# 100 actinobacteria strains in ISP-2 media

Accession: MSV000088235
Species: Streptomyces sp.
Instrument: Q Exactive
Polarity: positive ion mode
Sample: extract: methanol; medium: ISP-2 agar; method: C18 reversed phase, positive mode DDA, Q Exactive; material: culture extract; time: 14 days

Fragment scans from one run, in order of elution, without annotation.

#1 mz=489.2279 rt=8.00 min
105.070 / 100
106.073 / 3
111.044 / 2
113.060 / 3
119.049 / 14
123.042 / 3
123.081 / 3
209.078 / 3
249.112 / 3
489.230 / 2

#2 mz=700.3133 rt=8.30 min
659.288 / 100
660.291 / 22
700.314 / 17

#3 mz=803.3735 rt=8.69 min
635.377 / 100
636.380 / 20
803.374 / 45

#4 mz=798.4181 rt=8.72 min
157.086 / 14
169.005 / 32
209.117 / 29
219.138 / 15
237.149 / 22
307.190 / 25
405.146 / 100
406.150 / 17
437.173 / 78
463.188 / 24
495.214 / 12
503.219 / 11
517.235 / 28
549.261 / 18
699.329 / 46
700.333 / 14
717.338 / 12
731.355 / 24

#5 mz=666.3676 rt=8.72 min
215.143 / 3
223.052 / 4
271.205 / 6
279.114 / 7
335.177 / 8
433.153 / 6
453.123 / 8
509.185 / 34
510.190 / 3
565.248 / 9
621.311 / 100
622.314 / 20

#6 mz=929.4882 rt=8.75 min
109.052 / 2
153.078 / 2
165.803 / 2
264.201 / 2
264.909 / 2
304.313 / 2
307.085 / 2
345.889 / 2
489.981 / 2
596.388 / 2
636.591 / 2
639.121 / 2
649.387 / 4
731.033 / 2
761.492 / 100
762.496 / 22
882.621 / 3
929.491 / 40

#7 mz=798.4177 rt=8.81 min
139.075 / 12
157.086 / 13
169.005 / 27
209.117 / 22
219.138 / 12
237.148 / 17
307.191 / 16
405.146 / 100
406.150 / 11
437.173 / 68
463.188 / 12
517.236 / 22
531.332 / 14
535.246 / 10
549.262 / 17
699.330 / 40
717.340 / 10
731.356 / 26

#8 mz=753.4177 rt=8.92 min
619.382 / 100
620.385 / 18
753.418 / 42

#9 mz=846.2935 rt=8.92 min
605.404 / 1
649.392 / 37
650.396 / 15
651.399 / 4
846.294 / 100

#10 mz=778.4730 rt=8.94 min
135.044 / 55
153.091 / 17
171.102 / 17
219.138 / 16
223.133 / 20
237.148 / 23
321.206 / 21
371.185 / 100
372.189 / 13
403.212 / 78
429.227 / 11
483.274 / 26
515.300 / 20
545.347 / 16
679.384 / 35
680.388 / 11
697.395 / 12
711.411 / 27

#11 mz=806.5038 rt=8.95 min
135.044 / 52
153.091 / 17
171.102 / 15
219.138 / 16
223.133 / 19
237.148 / 21
321.206 / 20
371.186 / 100
372.189 / 13
403.212 / 67
429.227 / 11
483.275 / 24
515.299 / 17
545.347 / 13
679.385 / 42
680.388 / 13
697.395 / 13
711.410 / 30

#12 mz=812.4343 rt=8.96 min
153.091 / 19
169.005 / 25
171.102 / 21
219.138 / 17
223.133 / 23
237.149 / 20
321.206 / 16
405.147 / 100
406.150 / 12
437.173 / 69
438.176 / 9
463.188 / 10
517.235 / 28
545.347 / 10
549.261 / 15
713.345 / 32
714.350 / 9
745.371 / 21

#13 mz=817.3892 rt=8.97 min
649.392 / 100
650.396 / 21
817.390 / 46

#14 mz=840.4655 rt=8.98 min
153.091 / 20
169.005 / 26
171.102 / 17
181.122 / 9
219.138 / 14
223.133 / 23
237.149 / 20
321.206 / 17
405.146 / 100
406.150 / 13
437.173 / 64
463.188 / 11
517.235 / 30
545.347 / 13
549.261 / 17
713.346 / 38
731.356 / 10
745.371 / 24

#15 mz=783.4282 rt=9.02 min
649.336 / 3
649.392 / 100
649.449 / 3
650.395 / 19
783.428 / 34

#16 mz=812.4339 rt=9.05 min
153.091 / 18
169.005 / 24
171.102 / 17
219.138 / 19
223.133 / 24
237.149 / 21
321.206 / 14
405.146 / 100
406.150 / 13
437.173 / 66
438.176 / 10
463.189 / 13
517.235 / 27
545.347 / 14
549.261 / 18
713.346 / 34
731.356 / 11
745.371 / 21

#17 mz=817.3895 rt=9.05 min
649.392 / 100
650.396 / 20
817.390 / 47

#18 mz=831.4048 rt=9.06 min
649.392 / 63
650.396 / 10
663.408 / 100
664.411 / 17
831.406 / 60

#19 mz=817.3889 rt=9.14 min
649.392 / 100
650.396 / 19
817.390 / 46

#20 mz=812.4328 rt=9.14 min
153.091 / 24
169.005 / 28
171.101 / 16
219.138 / 18
223.133 / 21
237.148 / 23
321.206 / 15
405.146 / 100
406.150 / 15
437.172 / 67
517.235 / 29
527.336 / 10
545.347 / 10
549.263 / 18
713.345 / 31
714.349 / 10
731.354 / 11
745.372 / 21

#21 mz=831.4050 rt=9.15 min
663.408 / 100
664.411 / 17
831.406 / 43

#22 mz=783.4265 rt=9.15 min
116.088 / 3
150.898 / 2
169.044 / 2
199.122 / 2
212.977 / 3
245.240 / 3
288.211 / 2
311.151 / 3
367.313 / 3
585.697 / 3
649.336 / 4
649.392 / 100
650.395 / 22
760.601 / 2
762.735 / 2
783.427 / 30

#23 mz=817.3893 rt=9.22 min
649.392 / 100
650.396 / 21
817.390 / 47

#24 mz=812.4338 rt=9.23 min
153.091 / 21
169.005 / 23
171.102 / 19
219.138 / 17
223.133 / 32
237.149 / 21
314.111 / 9
321.206 / 13
405.147 / 100
437.172 / 70
438.175 / 11
463.189 / 14
517.236 / 29
545.347 / 12
547.244 / 10
549.260 / 10
713.345 / 39
745.374 / 29

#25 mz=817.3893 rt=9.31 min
649.392 / 100
650.396 / 20
817.390 / 46

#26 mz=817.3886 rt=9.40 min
649.392 / 100
650.396 / 19
817.390 / 50

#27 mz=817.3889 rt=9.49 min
649.392 / 100
650.396 / 19
817.390 / 49

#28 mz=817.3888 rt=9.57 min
314.070 / 2
314.085 / 3
314.101 / 2
649.392 / 100
649.448 / 3
650.396 / 19
817.390 / 48

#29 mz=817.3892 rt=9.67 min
649.392 / 100
650.396 / 23
817.390 / 46

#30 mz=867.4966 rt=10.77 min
226.951 / 2
240.967 / 3
268.980 / 2
286.990 / 100
287.994 / 4
305.001 / 4
328.017 / 4
437.204 / 3
867.497 / 33

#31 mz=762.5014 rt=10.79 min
158.964 / 2
167.980 / 10
185.990 / 3
226.952 / 9
327.227 / 2
362.927 / 2
415.222 / 6
429.237 / 2
441.237 / 2
480.247 / 6
506.262 / 2
607.530 / 4
621.541 / 3
719.459 / 3
727.994 / 1
728.243 / 4
728.492 / 3
762.502 / 100
